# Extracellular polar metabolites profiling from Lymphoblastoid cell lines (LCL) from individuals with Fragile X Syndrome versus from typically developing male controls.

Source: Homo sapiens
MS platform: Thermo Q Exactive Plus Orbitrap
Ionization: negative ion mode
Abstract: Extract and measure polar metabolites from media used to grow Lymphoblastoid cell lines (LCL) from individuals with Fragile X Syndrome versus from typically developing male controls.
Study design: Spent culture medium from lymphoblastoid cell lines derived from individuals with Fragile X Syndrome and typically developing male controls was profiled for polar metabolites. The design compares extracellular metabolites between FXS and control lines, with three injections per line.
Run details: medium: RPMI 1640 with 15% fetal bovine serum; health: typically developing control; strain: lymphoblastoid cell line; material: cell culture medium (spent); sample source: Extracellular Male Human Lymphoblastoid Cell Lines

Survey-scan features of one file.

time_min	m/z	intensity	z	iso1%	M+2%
2.22	220.101	5.1e5	1	13	-
2.23	289.102	5.0e6	1	16	5
2.23	584.357	2.0e6	1	30	7
2.23	437.268	7.6e5	1	26	4
2.23	433.017	7.5e5	1	24	4
2.25	192.048	2.4e7	1	11	5
2.25	333.092	1.3e7	1	16	4
2.25	667.191	2.0e6	1	34	9
2.27	106.040	1.0e7	-	-	-
2.27	143.107	2.3e6	1	10	-
2.27	641.212	6.7e5	1	40	-
2.27	582.342	6.4e5	1	30	-
2.27	409.236	1.6e6	1	21	3
2.30	556.326	3.2e6	1	29	5
2.32	187.006	4.2e6	1	8	5
2.34	307.112	1.2e7	1	17	4
2.34	229.134	1.2e6	1	13	-
2.34	370.108	6.6e5	1	18	4
2.39	242.176	7.0e5	1	13	-
2.41	129.091	1.4e6	1	6	-
2.41	448.307	1.4e6	1	30	5
2.46	106.040	1.4e7	-	-	-
2.46	83.024	3.5e6	-	-	-
2.46	109.039	2.8e6	-	-	-
2.46	91.029	1.9e6	-	-	-
2.46	134.035	1.2e6	-	-	-
2.46	92.024	1.1e6	1	5	-
2.46	82.028	1.0e6	1	5	-
2.46	105.045	9.6e5	1	8	-
2.46	123.055	8.7e5	-	-	-
2.46	514.285	5.1e5	1	31	-
2.49	129.055	8.5e6	1	7	-
2.49	213.963	3.8e6	1	8	8
2.49	182.045	3.3e6	1	9	-
2.49	138.055	4.8e5	-	-	-
2.51	192.048	2.1e6	-	-	-
2.51	115.075	1.3e6	1	7	-
2.51	285.126	8.7e5	1	15	-
2.51	93.033	7.8e5	-	-	-
2.51	526.166	1.1e7	1	30	3
2.51	262.579	2.8e6	2	32	-
2.51	289.120	1.6e6	1	15	-
2.51	245.129	8.9e5	1	19	-
2.51	372.157	8.9e5	1	20	3
2.53	452.096	8.1e5	1	22	8
2.53	626.091	6.7e5	1	43	14
2.53	196.010	5.9e5	-	-	-
2.53	202.108	5.3e5	-	-	-
2.53	464.302	4.8e5	1	32	-
2.56	172.991	1.6e6	1	7	5
2.63	192.066	3.7e6	-	-	-
2.63	116.927	1.9e6	-	-	-
2.63	180.033	1.3e6	1	7	5
2.63	121.051	1.1e6	-	-	-
2.63	134.006	5.6e5	1	8	-
2.78	146.965	6.1e5	-	-	-
2.90	188.986	8.9e5	-	-	-
2.92	106.040	1.6e7	1	5	-
2.92	105.045	1.3e6	-	-	-
2.95	107.035	7.8e6	-	-	-
2.95	131.035	2.1e6	-	-	-
2.95	118.040	1.6e6	-	-	-
2.95	120.055	1.5e6	1	6	-
2.95	134.035	1.4e6	1	6	-
2.95	121.051	1.3e6	-	-	-
2.95	90.008	9.9e5	-	-	-
2.95	147.067	8.2e5	-	-	-
2.99	109.039	2.7e6	-	-	-
2.99	105.045	9.3e5	1	11	-
3.16	106.040	1.4e7	-	-	-
3.16	178.050	4.6e6	-	-	-
3.16	109.039	2.6e6	-	-	-
3.24	353.049	1.4e7	1	20	4
3.26	105.045	1.0e6	-	-	-
3.26	176.020	6.6e5	2	23	-
3.36	121.040	8.8e5	1	10	8
3.38	124.050	8.0e5	-	-	-
3.48	106.040	1.4e7	-	-	-
3.48	109.039	2.9e6	-	-	-
3.48	82.028	1.2e6	1	4	-
3.48	125.034	5.3e5	-	-	-
3.55	183.066	6.6e5	-	-	-
3.60	109.039	2.1e6	-	-	-
3.65	106.040	1.0e7	-	-	-
3.72	93.033	7.3e5	-	-	-
3.79	106.040	1.1e7	-	-	-
3.79	109.039	2.2e6	-	-	-
3.79	177.022	5.0e5	-	-	-
3.86	168.066	2.0e6	1	8	-
3.86	150.055	5.6e5	-	-	-
3.96	116.927	2.1e6	-	-	-
3.96	204.066	8.9e5	1	12	-
4.06	106.040	1.2e7	-	-	-
4.13	111.019	2.0e6	-	-	-
4.15	105.045	8.9e5	-	-	-
4.18	87.007	2.9e6	-	-	-
4.20	103.039	8.7e5	-	-	-
4.25	87.007	4.9e6	-	-	-
4.25	289.102	5.9e5	-	-	-
4.30	178.050	3.7e6	1	9	-
4.32	87.007	5.4e6	1	3	-
4.39	110.974	9.4e5	-	-	-
4.42	106.040	1.2e7	-	-	-
4.42	134.035	1.0e6	-	-	-
4.49	109.039	2.6e6	-	-	-
4.49	82.028	9.4e5	-	-	-
4.49	318.028	6.3e5	-	-	-
4.51	106.040	1.3e7	1	6	1
4.51	107.035	7.0e6	-	-	-
4.51	121.051	1.2e6	1	6	-
4.51	134.035	1.2e6	-	-	-
4.51	136.050	9.6e5	-	-	-
4.51	105.044	9.5e5	-	-	-
4.51	147.067	7.4e5	-	-	-
4.54	389.027	8.7e5	-	-	-
4.56	218.103	1.1e7	1	10	-
4.56	228.126	6.1e6	-	-	-
4.56	308.116	5.3e6	1	8	-
4.56	451.027	1.7e6	-	-	-
4.59	307.112	3.1e7	-	-	-
4.59	229.134	5.4e6	-	-	-
4.59	309.108	1.3e6	-	-	-
4.61	121.051	1.0e6	-	-	-
4.61	117.033	7.1e5	1	9	-
4.61	351.102	5.4e5	-	-	-
4.63	94.979	1.7e6	-	-	-
4.63	80.964	7.0e5	-	-	-
4.65	703.212	8.9e5	1	41	13
4.68	196.072	9.2e5	-	-	-
4.68	273.125	9.1e5	1	18	-
4.68	230.137	8.4e5	1	8	-
4.70	685.201	1.2e6	-	-	-
4.72	166.017	3.9e6	1	5	5
4.77	112.050	3.6e6	1	5	2
4.77	181.050	2.4e6	1	10	-
4.80	83.024	1.9e6	-	-	-
4.84	144.065	8.0e5	1	8	-
4.87	106.040	9.6e6	-	-	-
4.87	120.055	9.6e5	1	6	-
4.89	216.087	7.5e5	-	-	-
4.89	134.893	4.9e5	-	-	-
4.92	89.023	3.5e6	-	-	-
4.92	142.050	6.2e5	-	-	-
4.94	164.071	1.3e7	1	10	-
4.94	147.044	5.5e5	1	12	-
4.96	194.905	1.4e6	-	-	-
4.96	103.039	7.7e5	-	-	-
4.99	116.927	3.2e6	-	-	-
4.99	76.969	6.6e5	-	-	-
5.01	90.026	1.5e6	-	-	-
5.03	94.979	2.7e6	-	-	-
5.08	89.023	2.8e8	-	-	-
5.08	93.033	7.3e5	-	-	-
5.13	90.026	7.7e6	-	-	-
5.13	146.965	1.6e6	-	-	-
5.13	91.039	5.5e5	-	-	-
5.15	109.039	1.7e6	-	-	-
5.15	89.050	9.3e5	-	-	-
5.15	135.030	6.7e5	-	-	-
5.18	130.086	1.2e6	-	-	-
5.18	89.017	6.2e5	-	-	-
5.20	87.007	2.1e6	-	-	-
5.22	89.023	4.4e8	1	3	-
5.25	106.040	1.3e7	-	-	-
5.25	94.979	3.0e6	-	-	-
5.25	145.051	2.7e6	-	-	-
5.25	109.039	2.7e6	-	-	-
5.25	83.024	2.7e6	-	-	-
5.25	134.035	1.3e6	-	-	-
5.25	92.024	1.3e6	-	-	-
5.25	122.035	1.1e6	-	-	-
5.25	133.051	1.1e6	-	-	-
5.25	121.051	1.1e6	-	-	-
5.25	159.067	9.5e5	-	-	-
5.25	82.040	9.4e5	-	-	-
5.25	243.899	9.2e5	-	-	-
5.25	105.044	8.3e5	-	-	-
5.25	123.055	7.5e5	-	-	-
5.25	107.024	7.3e5	-	-	-
5.25	150.066	7.0e5	-	-	-
5.25	147.066	6.6e5	-	-	-
5.25	189.077	5.6e5	-	-	-
5.25	177.077	5.4e5	-	-	-
5.25	108.019	5.3e5	-	-	-
5.25	202.073	5.2e5	-	-	-
5.25	198.078	4.9e5	-	-	-
5.25	110.035	4.9e5	-	-	-
5.25	172.062	4.8e5	-	-	-
5.27	89.023	5.3e8	1	3	1
5.27	187.041	2.2e7	1	7	-
5.27	186.045	5.1e6	-	-	-
5.27	71.012	6.6e5	-	-	-
5.32	82.028	9.3e5	-	-	-
5.34	146.965	3.4e6	-	-	-
5.34	94.979	2.9e6	-	-	-
5.34	89.050	8.7e5	-	-	-
5.34	244.897	5.0e5	-	-	-
5.37	116.927	1.3e6	-	-	-
5.37	209.948	1.2e6	1	14	-
5.39	161.913	2.9e6	-	-	-
